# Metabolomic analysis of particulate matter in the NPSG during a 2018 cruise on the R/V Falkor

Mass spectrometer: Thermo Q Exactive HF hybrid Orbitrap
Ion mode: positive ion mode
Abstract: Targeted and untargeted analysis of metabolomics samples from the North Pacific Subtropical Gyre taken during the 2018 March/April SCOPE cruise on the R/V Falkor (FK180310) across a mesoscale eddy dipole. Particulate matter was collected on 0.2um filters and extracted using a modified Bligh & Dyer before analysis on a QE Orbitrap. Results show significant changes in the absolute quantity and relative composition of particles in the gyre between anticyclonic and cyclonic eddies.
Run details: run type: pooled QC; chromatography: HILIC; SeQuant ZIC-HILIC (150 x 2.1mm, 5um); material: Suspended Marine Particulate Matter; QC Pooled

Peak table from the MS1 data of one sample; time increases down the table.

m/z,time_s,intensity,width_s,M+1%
143.107,160,3.6e4,6,-
418.243,161,4.9e4,8,-
331.175,161,4.3e4,7,-
442.869,161,4.1e4,7,-
329.196,161,3.3e4,4,-
72.081,163,1.8e5,14,-
112.062,164,8.3e4,11,-
96.056,164,6.1e4,33,-
226.144,164,3.7e4,15,-
150.103,165,2.3e5,4,-
114.103,165,1.7e5,8,-
154.098,165,1.7e5,4,-
169.108,165,1.6e5,12,-
193.109,165,1.0e5,7,-
152.118,165,9.9e4,6,-
97.040,165,8.9e4,33,-
175.098,165,5.4e4,7,-
96.045,165,5.4e4,68,-
162.103,165,5.3e4,17,-
191.093,165,5.3e4,6,-
168.096,165,4.1e4,22,-
117.102,165,4.0e4,8,-
107.061,165,4.0e4,5,-
183.113,165,3.9e4,12,-
214.144,166,4.1e4,27,-
404.228,166,3.7e4,25,-
399.394,166,3.6e4,20,-
299.185,166,3.4e4,6,-
150.091,167,8.1e4,421,-
318.155,167,6.0e4,136,-
224.128,167,5.1e4,18,-
149.060,167,4.4e4,15,-
136.076,167,4.0e4,18,-
259.118,167,4.0e4,18,-
301.126,167,4.0e4,10,-
96.089,167,3.9e4,17,-
234.064,167,3.9e4,8,-
325.164,167,3.8e4,8,-
203.092,167,3.6e4,7,-
390.249,167,3.4e4,13,-
138.099,167,3.4e4,8,-
290.160,168,2.1e5,481,-
253.108,168,5.5e4,18,-
334.222,168,5.0e4,44,-
390.212,168,4.9e4,21,-
158.027,168,4.2e4,20,-
338.181,168,3.9e4,16,-
142.086,168,3.5e4,17,-
225.123,168,3.4e4,21,-
131.075,169,5.2e4,18,-
286.165,169,4.0e4,18,-
340.348,169,4.0e4,7,-
130.098,170,7.5e4,6,-
143.107,170,3.4e4,8,-
341.158,171,5.5e4,234,-
148.097,171,4.4e4,29,-
226.108,171,3.8e4,25,-
136.022,171,3.5e4,21,-
179.093,171,3.4e4,4,-
107.050,172,3.7e4,26,-
295.190,173,4.4e4,15,-
83.050,174,4.3e4,13,-
354.212,175,4.9e4,16,-
147.102,175,4.5e4,28,-
466.265,175,3.6e4,9,-
343.174,176,5.6e4,237,-
297.132,176,4.7e4,59,-
273.170,176,4.4e4,29,-
127.112,176,4.1e4,25,-
454.265,176,4.0e4,6,-
207.138,176,4.0e4,29,-
73.077,177,2.3e5,4,-
114.055,177,4.1e4,17,-
119.069,177,3.8e4,6,-
175.112,178,4.4e4,33,-
299.185,178,3.7e4,5,-
311.148,178,3.4e4,24,-
256.264,179,5.8e4,218,-
331.175,179,4.1e4,13,-
221.117,180,5.1e4,28,-
244.118,180,4.3e4,7,-
327.142,180,4.2e4,10,-
72.045,180,3.6e4,18,-
105.954,182,8.5e4,36,-
394.207,182,4.3e4,39,-
329.196,182,3.6e4,11,-
186.160,182,3.3e4,12,-
154.098,182,2.3e5,6,-
138.103,182,2.0e5,6,-
181.108,182,1.8e5,6,-
168.113,182,1.6e5,4,-
139.098,182,1.2e5,5,-
193.109,182,1.2e5,6,-
177.114,182,1.1e5,5,-
179.093,182,9.4e4,14,-
134.071,182,6.5e4,7,-
125.091,182,5.2e4,148,-
168.077,182,4.9e4,10,-
218.103,182,4.6e4,13,-
143.082,182,4.2e4,5,-
357.191,183,5.4e4,181,-
236.916,183,5.2e4,17,-
145.979,183,5.2e4,12,-
107.050,183,4.1e4,20,-
165.102,183,4.0e4,34,-
187.004,184,1.2e5,9,-
324.846,184,5.9e4,16,-
322.848,184,4.5e4,13,-
167.118,184,4.4e4,51,-
173.081,184,4.3e4,26,-
194.887,184,3.9e4,7,-
102.034,184,3.8e4,17,-
399.394,184,3.5e4,6,-
274.274,185,7.8e4,414,-
354.940,185,7.3e4,61,-
413.987,185,5.7e4,82,-
165.008,185,5.0e4,19,-
408.259,185,4.5e4,16,-
325.164,185,4.0e4,18,-
192.102,185,3.9e4,25,-
179.143,187,5.4e4,91,-
325.201,187,5.3e4,207,-
225.123,187,4.5e4,8,-
191.107,187,4.2e4,27,-
130.967,187,3.9e4,8,-
454.265,187,3.8e4,13,-
228.159,187,3.5e4,5,-
442.869,188,8.3e4,20,-
137.133,188,3.6e4,5,-
237.911,189,2.1e5,21,-
103.956,189,1.6e5,64,-
83.050,189,4.9e4,170,-
119.090,189,3.5e4,11,-
85.077,190,1.6e5,4,-
411.989,190,1.2e5,80,-
138.102,191,2.0e5,3,-
181.109,191,1.7e5,6,-
117.103,191,5.2e4,12,-
137.107,191,4.6e4,56,-
221.153,191,3.8e4,10,-
127.112,192,3.7e4,7,-
239.129,193,1.2e5,419,-
147.984,193,1.1e5,68,-
136.062,193,8.2e4,28,-
444.867,193,7.5e4,22,-
277.199,193,6.2e4,357,-
290.269,193,3.7e4,18,-
252.109,194,1.8e5,24,-
300.192,194,6.2e4,252,-
228.160,194,4.3e4,7,-
127.050,194,3.7e4,6,-
404.228,194,4.3e4,14,-
173.117,194,3.6e4,11,-
192.102,194,3.5e4,6,-
145.979,194,3.5e4,6,-
432.259,194,3.4e4,12,-
272.186,194,3.4e4,6,-
141.054,195,4.7e4,15,-
273.170,195,4.0e4,13,-
327.142,195,3.6e4,6,-
399.395,195,3.3e4,8,-
188.128,196,2.0e5,96,-
313.143,196,5.4e4,100,-
308.207,196,4.9e4,80,-
346.186,196,4.8e4,91,-
185.154,196,4.7e4,64,-
289.165,196,4.4e4,26,-
243.159,196,4.2e4,15,-
244.118,196,3.9e4,12,-
354.212,196,3.6e4,9,-
329.196,196,3.5e4,12,-
272.150,197,4.8e4,54,-
415.104,197,3.6e4,14,-
130.134,197,3.5e4,6,-
142.123,198,9.0e4,71,-
64.017,198,5.8e4,15,-
198.149,198,4.4e4,14,-
281.138,199,4.5e4,8,-
193.134,199,4.2e4,6,-
299.185,199,4.2e4,22,-
378.249,199,4.0e4,18,-
149.060,200,4.3e4,34,-
118.123,201,4.6e4,42,-
227.092,201,3.8e4,15,-
117.103,201,3.5e4,6,-
96.089,201,3.3e4,8,-
181.108,203,1.9e5,5,-
102.067,203,1.9e5,4,-
138.103,203,1.8e5,6,-
168.113,203,1.7e5,6,-
137.082,203,1.6e5,6,-
177.114,203,1.2e5,9,-
115.087,203,1.1e5,3,-
191.093,203,8.4e4,6,-
134.071,203,6.9e4,17,-
141.066,203,6.5e4,6,-
137.071,203,6.3e4,29,-
164.082,203,6.1e4,60,-
127.050,203,5.9e4,6,-
127.062,203,5.9e4,16,-
218.103,203,4.7e4,44,-
279.159,204,4.8e4,10,-
381.231,204,3.9e4,9,-
116.071,205,1.2e5,41,-
124.112,205,5.9e4,69,-
352.233,205,4.4e4,17,-
228.131,205,4.1e4,7,-
128.107,205,3.4e4,13,-
162.103,205,5.5e4,6,-
188.092,205,4.9e4,17,-
244.118,205,4.5e4,6,-
93.045,206,6.3e4,30,-
172.091,206,4.7e4,13,-
311.020,206,4.2e4,25,-
273.170,207,3.9e4,15,-
292.176,208,2.1e5,467,-
434.239,208,5.4e4,83,-
338.181,208,4.7e4,30,-
107.050,208,4.5e4,12,-
158.027,208,4.5e4,40,-
64.017,208,4.2e4,8,-
72.081,209,1.5e5,11,-
112.062,209,8.4e4,14,-
96.056,209,6.9e4,33,-
106.066,209,4.1e4,21,-
301.126,210,4.4e4,44,-
340.348,211,4.3e4,26,-
119.069,211,4.1e4,17,-
325.164,211,3.9e4,8,-
249.154,211,3.5e4,13,-
192.102,213,4.1e4,12,-
221.117,213,3.9e4,12,-
198.113,213,3.6e4,10,-
195.081,214,8.0e4,34,-
214.144,214,4.5e4,179,-
354.212,214,4.4e4,9,-
130.134,214,3.9e4,23,-
243.159,214,3.9e4,15,-
299.185,214,3.8e4,8,-
226.144,214,3.8e4,21,-
83.086,214,3.7e4,18,-
360.238,215,4.6e4,44,-
147.080,215,4.6e4,24,-
207.138,215,4.6e4,16,-
264.181,215,4.3e4,62,-
127.112,215,4.3e4,18,-
286.165,215,4.1e4,18,-
394.207,215,3.9e4,10,-
114.055,215,3.7e4,6,-
454.265,215,3.6e4,9,-
352.233,216,4.3e4,6,-
452.249,216,3.6e4,12,-
168.113,217,6.6e4,6,-
331.175,217,5.4e4,140,-
281.138,217,4.5e4,11,-
149.133,217,4.5e4,206,-
126.092,217,4.2e4,12,-
236.150,217,4.2e4,11,-
127.050,217,4.1e4,20,-
198.149,217,4.1e4,21,-
184.105,217,3.7e4,12,-
183.029,217,3.5e4,10,-
383.153,218,6.5e4,23,-
283.116,218,6.0e4,245,-
147.117,218,5.8e4,256,-
362.181,218,4.5e4,71,-
209.118,219,1.0e5,254,-
267.121,219,5.9e4,197,-
450.270,219,5.4e4,249,-
173.117,219,4.5e4,18,-
192.138,219,4.4e4,6,-
143.082,219,3.7e4,6,-
194.067,220,6.8e4,18,-
73.077,221,6.3e4,17,-
64.017,221,4.0e4,8,-
181.127,222,2.2e5,22,-
164.101,223,8.5e4,20,-
270.134,223,5.4e4,37,-
136.076,223,4.4e4,61,-
122.105,223,4.3e4,10,-
143.107,223,4.3e4,20,-
142.086,223,3.7e4,20,-
334.223,224,5.3e4,214,-
438.270,224,5.0e4,77,-
272.150,224,4.8e4,12,-
101.080,224,4.2e4,9,-
84.012,224,4.0e4,6,-
119.090,224,3.7e4,18,-
96.089,224,3.7e4,13,-
382.208,224,3.6e4,7,-
288.290,224,3.4e4,8,-
137.133,224,3.3e4,6,-
143.070,225,5.5e4,137,-
327.142,225,4.0e4,8,-
286.165,226,4.3e4,6,-
127.112,226,4.2e4,33,-
186.160,226,3.6e4,7,-
300.181,226,3.5e4,10,-
183.113,227,4.9e4,98,-
228.131,227,4.7e4,32,-
226.108,227,4.2e4,24,-
199.181,227,3.7e4,9,-
408.260,228,4.2e4,29,-
107.050,228,4.1e4,15,-
240.123,228,4.1e4,6,-
289.165,228,4.0e4,12,-
147.081,228,3.9e4,13,-
243.159,228,3.6e4,10,-
261.134,229,6.8e4,318,-
221.118,229,4.0e4,15,-
228.160,229,3.9e4,32,-
126.092,229,3.6e4,28,-
205.109,229,3.3e4,10,-
116.119,229,1.1e5,87,-
315.301,229,7.1e4,74,-
175.112,229,5.1e4,66,-
90.056,229,4.2e4,15,-
381.231,229,3.7e4,7,-
279.159,229,3.4e4,7,-
214.065,230,5.2e4,19,-
227.091,230,3.9e4,7,-
119.069,230,3.7e4,13,-
237.112,230,3.6e4,8,-
272.186,230,3.5e4,6,-
396.223,231,6.3e4,291,-
159.117,231,3.8e4,27,-
188.092,232,3.6e4,8,-
136.022,233,3.7e4,22,-
193.123,234,1.6e5,303,-
221.154,234,3.3e4,6,-
225.123,236,4.2e4,64,-
404.228,236,4.0e4,27,-
165.102,236,3.4e4,11,-
178.123,237,5.2e4,246,-
214.108,237,5.2e4,29,-
85.077,238,2.3e5,5,-
126.103,238,2.1e5,5,-
115.087,238,1.0e5,21,-
179.093,238,6.5e4,9,-
167.154,238,5.5e4,101,-
127.062,238,4.7e4,34,-
236.150,238,4.5e4,9,-
134.071,238,4.2e4,6,-
167.118,238,4.1e4,18,-
394.207,238,3.3e4,4,-
150.085,239,5.3e4,22,-
115.123,239,5.0e4,66,-
352.233,239,4.3e4,18,-
415.104,241,3.9e4,20,-
378.249,241,3.7e4,7,-
73.533,241,3.2e4,7,-
408.259,241,4.7e4,10,-
207.102,241,4.7e4,61,-
413.988,241,3.9e4,23,-
196.091,242,4.9e4,26,-
192.102,242,4.4e4,19,-
143.107,242,4.2e4,6,-
161.133,242,3.8e4,14,-
399.200,242,3.6e4,6,-
64.017,243,5.1e4,110,-
301.165,244,8.7e4,402,-
226.108,244,4.8e4,23,-
102.034,244,4.2e4,21,-
130.134,244,4.0e4,14,-
290.269,244,3.7e4,9,-
368.228,245,1.2e5,420,-
364.233,245,1.1e5,406,-
454.265,245,3.9e4,26,-
286.165,245,3.8e4,9,-
184.105,245,3.7e4,15,-
390.249,245,3.5e4,14,-
271.190,245,3.2e4,9,-
315.180,246,6.4e4,436,-
191.107,246,4.8e4,85,-
289.164,246,3.7e4,7,-
259.154,246,3.6e4,8,-
139.053,247,1.5e5,8,-
62.982,247,5.2e4,256,-
105.045,247,5.1e4,122,-
255.123,248,1.0e5,312,-
221.117,248,4.5e4,44,-
338.181,248,4.4e4,74,-
448.254,248,4.1e4,20,-
299.185,248,4.0e4,37,-
452.249,248,3.8e4,15,-
183.029,248,3.4e4,12,-
102.067,249,2.0e5,5,-
73.077,249,1.4e5,4,-
196.133,249,5.6e4,189,-
394.208,249,5.2e4,7,-
295.190,249,4.9e4,31,-
84.045,249,4.3e4,63,-
442.869,249,4.1e4,11,-
172.133,249,3.5e4,14,-
119.069,250,4.9e4,15,-
188.038,250,4.7e4,6,-
381.231,250,4.4e4,15,-
352.233,250,4.0e4,25,-
147.081,250,4.0e4,19,-
354.213,251,4.8e4,17,-
